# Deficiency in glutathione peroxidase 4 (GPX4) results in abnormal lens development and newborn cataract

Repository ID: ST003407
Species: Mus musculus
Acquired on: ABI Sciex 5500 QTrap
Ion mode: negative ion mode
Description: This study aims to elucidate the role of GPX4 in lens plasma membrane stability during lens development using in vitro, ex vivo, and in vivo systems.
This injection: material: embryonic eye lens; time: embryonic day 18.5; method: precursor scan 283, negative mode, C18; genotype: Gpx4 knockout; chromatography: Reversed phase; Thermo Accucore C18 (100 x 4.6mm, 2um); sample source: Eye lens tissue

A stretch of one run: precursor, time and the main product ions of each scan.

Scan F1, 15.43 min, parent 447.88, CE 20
447.94 [100], 387.98 [34], 407.98 [34], 427.95 [34], 367.98 [26], 360.02 [23], 347.99 [20], 323.99 [15], 304.05 [14], 340.00 [13], 379.91 [11], 320.00 [11], 402.04 [11], 318.10 [10]

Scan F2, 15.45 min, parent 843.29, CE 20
783.49 [100], 782.88 [62], 594.95 [44], 842.89 [39], 614.86 [34], 562.86 [32], 478.95 [31], 410.87 [30], 702.96 [30], 822.84 [29], 463.05 [28], 682.89 [28], 554.95 [26], 802.81 [26]

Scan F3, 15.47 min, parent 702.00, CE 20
701.91 [100], 681.93 [73], 641.95 [42], 661.87 [36], 581.91 [33], 453.93 [32], 438.20 [31], 518.09 [29], 464.27 [28], 565.90 [27], 449.95 [26], 334.06 [26], 366.99 [26], 621.91 [25]

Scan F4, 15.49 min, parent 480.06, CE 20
479.96 [100], 419.95 [60], 406.25 [41], 439.96 [33], 459.99 [30], 399.96 [29], 359.96 [20], 375.99 [16], 395.99 [15], 355.99 [15], 332.06 [14], 316.03 [14], 335.99 [13], 391.90 [12]

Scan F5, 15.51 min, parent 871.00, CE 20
870.87 [100], 810.90 [83], 493.00 [80], 346.92 [73], 642.92 [72], 520.94 [65], 361.30 [63], 710.84 [62], 586.89 [59], 644.86 [56], 830.91 [55], 664.93 [51], 444.90 [49], 566.96 [49]

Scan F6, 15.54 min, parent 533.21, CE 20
532.91 [100], 368.98 [70], 388.96 [60], 472.91 [54], 432.92 [52], 452.95 [45], 328.99 [42], 349.00 [42], 408.96 [35], 512.93 [35], 492.93 [31], 412.92 [30], 308.99 [28], 345.00 [25]

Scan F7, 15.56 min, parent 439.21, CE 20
438.93 [100], 378.95 [50], 398.96 [46], 418.95 [37], 358.96 [28], 315.00 [16], 338.94 [13], 379.30 [13], 355.03 [10], 311.08 [10], 313.00 [10], 331.05 [9], 318.96 [8], 370.99 [8]

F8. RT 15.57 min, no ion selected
745.00 [100], 402.27 [58], 833.00 [58], 562.25 [48], 510.00 [39], 604.67 [26], 807.50 [26], 427.24 [23], 683.00 [13]

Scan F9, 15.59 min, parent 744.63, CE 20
281.25 [100], 744.46 [40], 255.24 [39], 480.21 [37], 684.95 [16], 347.11 [15], 492.98 [15], 620.89 [15], 644.87 [15], 437.10 [14], 639.00 [14], 430.88 [13], 283.25 [12], 376.99 [12]

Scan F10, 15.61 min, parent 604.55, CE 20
604.92 [100], 524.94 [45], 584.94 [27], 412.94 [26], 299.11 [25], 350.95 [21], 564.98 [21], 400.99 [19], 545.00 [15], 520.96 [14], 354.99 [13], 360.95 [13], 418.87 [13], 440.99 [13]

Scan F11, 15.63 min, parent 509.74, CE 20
509.96 [100], 509.43 [92], 449.93 [52], 489.90 [37], 343.98 [35], 469.90 [25], 429.95 [21], 326.04 [19], 322.97 [19], 405.90 [18], 409.91 [14], 361.94 [14], 330.10 [13], 387.93 [12]

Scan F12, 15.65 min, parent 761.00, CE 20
760.88 [100], 715.44 [99], 405.26 [81], 740.90 [59], 616.94 [49], 409.11 [48], 620.90 [47], 700.89 [46], 660.92 [45], 468.94 [43], 720.89 [43], 576.93 [42], 387.30 [37], 536.93 [36]

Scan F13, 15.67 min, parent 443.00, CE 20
442.94 [100], 402.95 [44], 422.93 [28], 382.92 [24], 362.98 [21], 342.97 [13], 319.03 [13], 322.99 [12], 359.04 [11], 316.97 [10], 299.01 [9], 314.99 [8], 336.98 [6], 394.92 [6]

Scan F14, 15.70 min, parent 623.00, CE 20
622.90 [100], 602.91 [60], 562.93 [52], 582.92 [49], 542.90 [30], 438.97 [29], 502.91 [28], 499.00 [25], 350.96 [24], 496.96 [20], 318.96 [19], 378.96 [19], 418.96 [18], 522.90 [17]

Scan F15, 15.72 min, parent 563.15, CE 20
562.93 [100], 542.94 [47], 522.92 [40], 378.95 [33], 482.95 [32], 502.90 [31], 442.96 [26], 438.90 [26], 358.99 [24], 339.04 [17], 462.87 [16], 398.92 [15], 319.02 [15], 456.92 [14]

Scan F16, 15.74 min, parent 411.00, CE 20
410.97 [100], 390.98 [39], 350.97 [33], 370.95 [28], 331.01 [19], 310.99 [14], 306.99 [11], 322.98 [9], 305.05 [8], 326.98 [7], 302.98 [7], 347.08 [7], 247.02 [7], 320.95 [6]

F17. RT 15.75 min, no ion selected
795.00 [100], 745.75 [56], 446.80 [44], 452.00 [44], 472.20 [22], 771.00 [22], 774.20 [22], 833.50 [22], 718.50 [11]

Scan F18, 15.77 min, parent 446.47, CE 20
427.00 [100], 406.95 [66], 386.91 [62], 446.09 [48], 322.95 [44], 317.07 [37], 340.98 [36], 303.03 [29], 262.99 [28], 320.99 [25], 359.00 [25], 386.03 [23], 327.02 [21], 346.01 [20]

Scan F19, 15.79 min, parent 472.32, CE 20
451.90 [100], 472.14 [81], 411.95 [71], 431.93 [62], 348.97 [52], 432.93 [48], 328.96 [36], 310.04 [32], 317.05 [30], 368.95 [28], 392.09 [27], 342.99 [26], 343.95 [24], 327.01 [23]

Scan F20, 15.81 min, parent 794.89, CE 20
794.90 [100], 754.93 [60], 510.93 [57], 331.25 [49], 714.91 [49], 774.86 [49], 654.91 [48], 333.04 [47], 608.91 [47], 530.91 [46], 386.89 [43], 734.97 [42], 570.87 [41], 329.05 [37]

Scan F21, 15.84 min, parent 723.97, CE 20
683.93 [100], 703.92 [95], 723.85 [91], 559.97 [42], 483.90 [40], 724.02 [40], 563.95 [38], 623.91 [37], 456.04 [36], 663.94 [35], 603.94 [34], 445.92 [34], 301.05 [31], 583.92 [31]

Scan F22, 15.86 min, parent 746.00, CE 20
745.88 [100], 255.22 [51], 685.96 [47], 725.89 [40], 445.00 [27], 557.89 [27], 283.26 [26], 521.92 [24], 438.01 [23], 446.09 [23], 621.94 [19], 473.99 [18], 665.87 [18], 705.96 [18]

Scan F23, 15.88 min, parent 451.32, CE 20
450.97 [100], 307.01 [80], 405.26 [54], 430.92 [47], 390.94 [38], 410.94 [38], 325.04 [29], 350.99 [28], 303.05 [26], 327.03 [25], 371.03 [25], 267.02 [22], 286.99 [22], 323.04 [20]

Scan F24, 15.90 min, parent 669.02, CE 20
668.89 [100], 648.97 [77], 464.88 [61], 628.90 [55], 528.96 [37], 367.06 [37], 608.91 [36], 381.01 [32], 588.96 [30], 524.91 [30], 384.96 [28], 504.87 [28], 445.02 [27], 353.10 [26]

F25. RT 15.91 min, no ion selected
807.00 [100], 763.71 [58], 748.60 [13], 774.60 [13], 791.60 [13], 744.50 [11]

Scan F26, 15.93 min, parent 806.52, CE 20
746.42 [100], 508.24 [40], 255.24 [35], 283.23 [21], 480.25 [17], 786.90 [7], 511.01 [4], 281.26 [3], 282.22 [3], 479.03 [3], 512.92 [3], 639.85 [3], 746.85 [3], 256.26 [3]

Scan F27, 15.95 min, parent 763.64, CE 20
717.47 [100], 703.39 [24], 683.79 [17], 763.91 [16], 330.10 [16], 677.90 [16], 465.22 [15], 745.80 [13], 639.94 [11], 411.87 [10], 406.16 [7], 407.31 [7], 430.00 [6], 539.94 [6]

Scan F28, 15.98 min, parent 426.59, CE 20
426.92 [100], 406.94 [33], 366.98 [31], 386.95 [24], 346.98 [17], 323.01 [13], 298.96 [12], 307.01 [11], 327.06 [11], 342.99 [9], 282.98 [9], 340.99 [8], 319.00 [8], 362.99 [7]

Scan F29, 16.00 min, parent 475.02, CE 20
474.94 [100], 414.96 [41], 434.94 [34], 454.94 [33], 374.95 [28], 394.97 [24], 354.97 [23], 311.02 [21], 307.03 [18], 334.97 [18], 346.99 [14], 330.96 [14], 329.04 [12], 350.99 [11]

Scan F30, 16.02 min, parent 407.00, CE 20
406.94 [100], 407.22 [63], 366.95 [37], 386.98 [36], 347.01 [35], 326.99 [22], 307.00 [18], 387.23 [18], 339.06 [17], 319.01 [17], 283.07 [15], 323.01 [14], 303.00 [14], 301.06 [12]

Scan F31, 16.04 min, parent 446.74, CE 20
446.93 [100], 406.95 [44], 426.94 [40], 386.92 [38], 303.02 [38], 323.01 [26], 346.99 [26], 367.01 [23], 307.06 [22], 359.01 [19], 340.96 [15], 316.99 [15], 326.95 [14], 342.96 [12]

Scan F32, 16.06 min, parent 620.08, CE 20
619.98 [100], 539.92 [34], 480.07 [24], 435.90 [22], 453.97 [22], 579.95 [21], 495.95 [20], 499.87 [20], 375.96 [18], 431.99 [18], 559.93 [18], 511.93 [17], 519.94 [17], 395.98 [16]

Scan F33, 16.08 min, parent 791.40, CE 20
731.47 [100], 492.31 [88], 493.27 [75], 255.23 [45], 475.27 [20], 256.30 [14], 590.89 [14], 305.06 [13], 690.96 [13], 404.20 [12], 730.36 [11], 353.02 [11], 730.90 [11], 750.90 [10]

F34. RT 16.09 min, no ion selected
636.79 [100], 446.65 [71], 520.67 [57], 531.25 [57]

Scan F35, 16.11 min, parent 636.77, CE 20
636.93 [100], 616.90 [69], 452.89 [47], 596.93 [43], 576.93 [42], 536.96 [35], 556.92 [34], 472.94 [31], 412.97 [29], 347.03 [29], 393.01 [27], 432.91 [23], 516.88 [23], 367.03 [21]

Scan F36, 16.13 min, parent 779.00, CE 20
255.22 [100], 719.39 [72], 778.91 [47], 480.23 [43], 256.22 [26], 391.00 [23], 554.88 [22], 582.95 [22], 594.88 [22], 598.95 [21], 492.96 [20], 534.94 [20], 546.95 [20], 758.81 [18]

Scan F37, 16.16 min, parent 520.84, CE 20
520.94 [100], 500.91 [33], 460.94 [30], 480.92 [30], 420.92 [22], 400.92 [21], 440.90 [20], 356.97 [18], 337.01 [18], 396.95 [14], 317.00 [13], 372.98 [13], 352.98 [11], 380.99 [11]

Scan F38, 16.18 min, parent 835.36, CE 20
312.30 [100], 311.29 [97], 437.17 [62], 775.47 [47], 490.91 [39], 590.95 [38], 420.17 [34], 419.19 [27], 465.17 [25], 610.91 [25], 359.10 [23], 438.21 [23], 310.30 [22], 438.95 [22]

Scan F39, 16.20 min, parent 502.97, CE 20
502.94 [100], 482.94 [44], 442.95 [43], 462.95 [35], 402.96 [26], 378.96 [26], 423.00 [25], 319.02 [22], 358.99 [22], 382.96 [18], 338.97 [17], 374.98 [12], 335.00 [11], 356.98 [11]

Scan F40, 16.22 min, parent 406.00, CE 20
405.95 [100], 386.00 [37], 345.98 [25], 365.98 [25], 318.00 [23], 326.00 [22], 360.03 [17], 305.96 [16], 388.16 [8], 282.01 [7], 304.95 [5], 386.60 [5], 129.06 [5], 257.96 [5]

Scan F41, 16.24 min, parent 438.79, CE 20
438.94 [100], 378.94 [57], 398.97 [33], 418.95 [30], 339.02 [26], 359.01 [22], 319.02 [20], 335.01 [16], 350.99 [13], 332.98 [12], 309.06 [11], 315.05 [10], 311.05 [9], 303.04 [9]

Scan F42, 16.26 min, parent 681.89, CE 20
661.91 [100], 601.95 [79], 621.94 [72], 561.89 [57], 681.89 [55], 522.06 [53], 642.01 [52], 437.98 [48], 417.85 [47], 415.97 [45], 502.00 [41], 397.95 [36], 448.11 [34], 405.95 [31]

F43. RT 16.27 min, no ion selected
458.47 [100], 426.67 [64], 435.00 [58], 542.18 [28], 729.00 [22], 746.50 [22], 833.50 [22], 807.20 [11], 854.29 [8], 562.50 [6]

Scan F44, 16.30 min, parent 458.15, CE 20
457.92 [100], 437.98 [49], 397.97 [37], 417.96 [32], 357.98 [22], 334.02 [21], 352.01 [19], 337.96 [18], 377.96 [17], 310.03 [15], 458.48 [15], 389.99 [13], 353.99 [12], 412.04 [11]

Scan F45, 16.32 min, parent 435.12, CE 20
435.04 [100], 394.95 [26], 414.95 [23], 355.00 [20], 335.01 [17], 374.97 [17], 311.01 [12], 307.01 [9], 331.00 [9], 326.97 [9], 328.99 [8], 315.05 [6], 347.05 [6], 318.97 [6]

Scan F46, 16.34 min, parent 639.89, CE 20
639.95 [100], 620.00 [53], 495.98 [44], 349.96 [40], 593.54 [38], 579.92 [35], 413.96 [28], 431.94 [24], 571.94 [24], 559.97 [23], 599.90 [23], 405.93 [20], 322.90 [19], 435.93 [18]

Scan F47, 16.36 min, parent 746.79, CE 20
746.89 [100], 502.99 [68], 726.94 [57], 686.89 [54], 482.95 [53], 586.99 [49], 606.88 [48], 540.95 [45], 666.89 [43], 562.89 [41], 558.95 [40], 255.26 [39], 582.93 [39], 323.04 [37]

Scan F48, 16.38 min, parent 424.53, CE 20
404.94 [100], 384.97 [96], 364.98 [91], 345.02 [55], 325.00 [37], 301.01 [35], 424.28 [34], 339.06 [32], 356.98 [31], 321.09 [30], 341.00 [25], 305.02 [22], 316.98 [22], 318.97 [17]

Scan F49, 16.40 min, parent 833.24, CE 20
773.46 [100], 310.30 [36], 309.34 [35], 282.23 [29], 832.94 [24], 772.84 [22], 281.25 [18], 508.25 [16], 488.94 [14], 648.95 [12], 370.93 [11], 612.85 [11], 506.23 [10], 567.97 [10]

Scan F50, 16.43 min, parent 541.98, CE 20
541.95 [100], 521.93 [38], 481.94 [33], 421.96 [25], 441.94 [25], 501.96 [24], 461.92 [17], 474.23 [12], 417.92 [11], 398.02 [11], 343.99 [10], 403.99 [10], 437.93 [10], 318.01 [10]

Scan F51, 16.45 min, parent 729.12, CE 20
728.91 [100], 708.90 [56], 476.96 [41], 544.95 [37], 524.89 [33], 584.88 [32], 588.91 [28], 564.89 [26], 668.91 [26], 484.95 [24], 648.88 [23], 389.11 [20], 401.08 [20], 345.13 [19]

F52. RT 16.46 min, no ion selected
792.50 [100], 633.00 [62], 534.75 [33], 426.50 [25], 485.50 [8], 847.50 [8]

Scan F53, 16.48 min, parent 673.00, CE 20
672.86 [100], 469.00 [51], 652.95 [29], 448.92 [27], 612.92 [27], 508.86 [26], 532.91 [26], 572.92 [26], 592.93 [25], 486.95 [22], 632.90 [22], 381.01 [20], 428.92 [20], 552.90 [18]

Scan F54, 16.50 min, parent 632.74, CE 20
632.90 [100], 428.94 [45], 592.90 [39], 612.94 [31], 408.98 [27], 488.92 [25], 442.96 [24], 552.87 [24], 388.97 [23], 468.97 [22], 512.91 [19], 532.96 [19], 407.03 [19], 492.91 [18]

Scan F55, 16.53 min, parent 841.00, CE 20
840.85 [100], 616.88 [68], 614.90 [60], 800.96 [57], 820.93 [57], 466.26 [55], 576.87 [53], 696.95 [52], 347.01 [48], 536.92 [48], 465.14 [46], 680.95 [45], 467.19 [44], 516.99 [44]

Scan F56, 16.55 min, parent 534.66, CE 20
534.93 [100], 514.93 [50], 474.93 [49], 494.94 [48], 391.00 [38], 434.91 [34], 350.96 [31], 454.91 [30], 305.02 [21], 323.04 [21], 414.89 [20], 410.95 [19], 331.01 [18], 302.96 [16]

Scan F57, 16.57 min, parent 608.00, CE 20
607.94 [100], 588.00 [47], 567.94 [28], 403.99 [20], 435.05 [20], 547.95 [20], 424.00 [19], 344.08 [17], 443.84 [17], 420.09 [16], 442.01 [16], 507.92 [15], 374.37 [15], 383.98 [14]

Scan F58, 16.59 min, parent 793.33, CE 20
465.16 [100], 652.99 [78], 732.86 [71], 506.85 [67], 626.88 [61], 712.86 [57], 733.64 [57], 393.05 [54], 508.95 [51], 472.93 [47], 492.88 [46], 494.30 [46], 668.95 [46], 560.99 [40]

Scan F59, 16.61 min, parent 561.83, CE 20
561.92 [100], 398.00 [40], 501.93 [38], 441.90 [37], 541.93 [26], 481.92 [24], 413.98 [19], 438.01 [18], 415.96 [18], 461.91 [17], 522.01 [14], 298.01 [13], 387.98 [13], 395.91 [13]

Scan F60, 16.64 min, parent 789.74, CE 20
789.90 [100], 419.17 [45], 702.44 [36], 437.22 [30], 565.91 [28], 438.25 [26], 420.21 [24], 492.24 [23], 729.91 [19], 418.18 [19], 605.90 [19], 348.98 [18], 153.00 [17], 769.90 [17]

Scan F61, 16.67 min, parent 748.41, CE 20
688.43 [100], 727.91 [86], 303.25 [67], 484.89 [66], 446.96 [64], 644.91 [61], 462.27 [60], 350.97 [51], 545.02 [50], 567.93 [46], 533.05 [43], 494.93 [41], 444.13 [36], 255.25 [34]

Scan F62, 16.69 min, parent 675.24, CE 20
674.91 [100], 450.95 [81], 654.85 [80], 614.94 [64], 634.91 [63], 494.90 [57], 490.96 [53], 470.96 [50], 574.98 [48], 675.49 [48], 426.97 [47], 594.94 [47], 430.96 [44], 510.98 [42]

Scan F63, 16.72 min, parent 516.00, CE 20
515.95 [100], 495.94 [33], 475.92 [29], 455.95 [26], 435.93 [20], 352.02 [15], 415.97 [15], 387.94 [14], 332.00 [12], 369.98 [11], 304.03 [10], 391.97 [10], 395.98 [9], 323.99 [9]

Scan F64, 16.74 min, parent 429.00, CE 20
428.97 [100], 368.93 [40], 408.99 [34], 388.95 [25], 341.02 [21], 305.00 [20], 348.94 [19], 329.04 [18], 309.00 [14], 320.95 [13], 345.00 [12], 343.05 [9], 215.07 [9], 158.99 [8]

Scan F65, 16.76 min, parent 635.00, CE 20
634.88 [100], 614.96 [49], 430.98 [45], 450.94 [45], 594.93 [41], 494.90 [37], 514.91 [34], 574.93 [34], 534.98 [33], 488.90 [32], 554.86 [29], 448.95 [24], 362.98 [23], 340.10 [23]

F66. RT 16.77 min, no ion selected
414.71 [100]

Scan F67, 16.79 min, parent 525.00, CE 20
524.93 [100], 504.90 [50], 464.92 [46], 444.92 [34], 424.94 [30], 484.95 [25], 418.95 [23], 358.94 [21], 380.97 [20], 340.99 [18], 321.02 [16], 357.00 [16], 316.98 [15], 404.93 [15]

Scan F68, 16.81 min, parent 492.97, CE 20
492.94 [100], 412.94 [41], 392.95 [34], 452.88 [33], 348.96 [33], 432.94 [33], 366.97 [28], 472.96 [28], 301.03 [27], 372.95 [22], 309.00 [22], 329.06 [21], 388.93 [14], 327.02 [14]

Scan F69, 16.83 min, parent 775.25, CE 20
715.42 [100], 774.92 [91], 654.88 [85], 510.95 [73], 714.89 [69], 610.97 [56], 630.91 [56], 670.93 [52], 323.00 [50], 412.97 [50], 514.99 [48], 608.91 [48], 337.00 [45], 464.96 [44]

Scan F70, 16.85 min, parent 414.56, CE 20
414.95 [100], 394.96 [37], 354.97 [36], 334.99 [33], 374.95 [30], 310.99 [18], 307.01 [15], 315.02 [14], 309.00 [11], 251.01 [10], 327.01 [10], 291.00 [10], 271.03 [9], 328.98 [9]

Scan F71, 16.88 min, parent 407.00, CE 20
407.20 [100], 406.94 [82], 366.99 [51], 346.95 [48], 386.95 [40], 319.03 [30], 387.27 [26], 326.98 [26], 307.01 [14], 300.96 [12], 282.96 [12], 302.98 [12], 361.03 [11], 276.99 [10]

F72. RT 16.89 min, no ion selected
473.50 [100], 434.60 [58], 483.64 [42]

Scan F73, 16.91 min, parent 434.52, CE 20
414.91 [100], 394.90 [92], 374.93 [88], 354.96 [65], 311.03 [58], 334.99 [57], 309.03 [52], 290.99 [42], 330.96 [37], 215.12 [36], 329.02 [33], 306.95 [24], 172.12 [22], 406.28 [22]

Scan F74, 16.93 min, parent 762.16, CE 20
716.46 [100], 405.25 [26], 406.24 [21], 561.57 [16], 387.24 [13], 563.51 [11], 761.87 [11], 557.94 [10], 597.95 [10], 717.00 [10], 702.42 [10], 721.90 [7], 367.95 [7], 391.25 [7]

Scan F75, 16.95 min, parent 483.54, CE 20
483.94 [100], 483.35 [75], 320.00 [28], 359.96 [27], 423.95 [23], 443.99 [21], 463.90 [19], 463.01 [19], 422.94 [18], 403.01 [16], 340.01 [15], 363.97 [15], 356.07 [14], 442.99 [14]

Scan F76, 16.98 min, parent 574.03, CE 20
573.95 [100], 513.92 [50], 493.97 [37], 428.02 [30], 429.95 [29], 553.92 [27], 409.89 [26], 257.01 [23], 435.95 [23], 443.87 [22], 181.17 [21], 411.91 [20], 327.07 [19], 342.97 [19]

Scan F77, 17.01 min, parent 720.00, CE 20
255.23 [100], 553.91 [80], 719.87 [79], 583.89 [77], 379.99 [67], 386.04 [60], 455.98 [57], 531.95 [56], 407.00 [53], 435.03 [53], 392.06 [51], 699.91 [51], 463.91 [49], 573.92 [49]

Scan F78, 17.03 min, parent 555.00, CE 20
554.92 [100], 534.91 [50], 509.20 [45], 514.95 [42], 390.94 [39], 495.02 [37], 555.30 [33], 370.95 [32], 351.02 [31], 342.94 [27], 426.98 [26], 324.96 [25], 303.00 [23], 408.96 [23]

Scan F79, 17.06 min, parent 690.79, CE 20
690.90 [100], 527.06 [49], 255.27 [33], 466.96 [33], 506.97 [32], 350.95 [32], 426.99 [31], 462.99 [31], 424.91 [30], 670.91 [29], 422.93 [29], 630.96 [28], 376.95 [25], 474.95 [24]

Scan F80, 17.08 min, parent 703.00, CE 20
702.89 [100], 454.95 [83], 410.98 [81], 414.96 [71], 390.99 [65], 434.96 [55], 474.94 [50], 518.94 [48], 360.98 [47], 538.98 [47], 334.97 [43], 350.99 [43], 303.00 [42], 388.95 [42]

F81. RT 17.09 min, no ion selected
835.00 [100], 451.11 [36], 454.43 [26], 702.64 [13], 789.80 [10]

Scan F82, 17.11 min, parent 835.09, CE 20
419.19 [100], 438.18 [69], 437.21 [63], 420.21 [47], 153.00 [38], 748.38 [38], 283.29 [23], 506.99 [20], 401.05 [18], 414.94 [15], 558.78 [14], 482.89 [14], 586.91 [13], 313.00 [12]

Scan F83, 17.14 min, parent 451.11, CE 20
430.87 [100], 450.92 [100], 306.99 [79], 358.84 [78], 326.98 [65], 356.79 [57], 410.86 [45], 346.96 [37], 412.74 [34], 432.95 [32], 360.83 [31], 348.83 [30], 129.06 [29], 219.06 [27]

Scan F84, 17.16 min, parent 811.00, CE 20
437.16 [100], 304.20 [56], 420.14 [43], 438.27 [41], 357.09 [37], 283.25 [34], 602.98 [32], 391.15 [22], 423.90 [22], 488.89 [22], 303.10 [21], 458.10 [21], 478.90 [21], 724.39 [21]

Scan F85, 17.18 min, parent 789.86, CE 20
420.19 [100], 419.21 [90], 437.18 [83], 438.16 [73], 702.37 [50], 282.20 [40], 281.20 [26], 417.30 [26], 283.29 [16], 284.25 [15], 730.20 [13], 418.32 [7], 436.15 [7], 769.59 [7]

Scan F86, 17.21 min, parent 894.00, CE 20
572.90 [100], 873.86 [97], 419.10 [89], 454.90 [78], 345.90 [65], 557.95 [49], 749.83 [46], 365.98 [43], 445.90 [43], 457.02 [43], 310.92 [38], 458.10 [32], 487.85 [32], 583.88 [32]

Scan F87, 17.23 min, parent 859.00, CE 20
630.85 [100], 477.02 [90], 545.10 [90], 778.79 [90], 486.94 [75], 506.85 [75], 297.00 [60], 317.06 [60], 420.85 [60], 434.98 [60], 361.68 [50], 413.87 [50], 456.88 [50], 458.97 [50]

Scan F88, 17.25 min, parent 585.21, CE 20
584.92 [100], 329.03 [49], 380.95 [46], 360.96 [36], 357.10 [36], 313.04 [31], 354.99 [31], 353.00 [29], 465.12 [28], 440.92 [22], 420.94 [21], 504.92 [21], 348.95 [21], 330.99 [20]

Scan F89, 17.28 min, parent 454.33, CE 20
416.73 [100], 414.77 [43], 418.77 [29], 436.71 [18], 131.00 [14], 352.79 [11], 360.86 [10], 298.02 [10], 328.96 [9], 417.39 [8], 408.71 [8], 415.80 [8], 413.72 [7], 394.01 [7]

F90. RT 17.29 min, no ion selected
408.60 [100]

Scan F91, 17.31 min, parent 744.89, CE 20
452.96 [100], 744.81 [89], 436.90 [85], 488.96 [65], 724.89 [65], 612.88 [55], 432.90 [53], 480.91 [51], 434.35 [49], 476.93 [45], 578.97 [44], 590.08 [40], 388.95 [38], 727.00 [38]
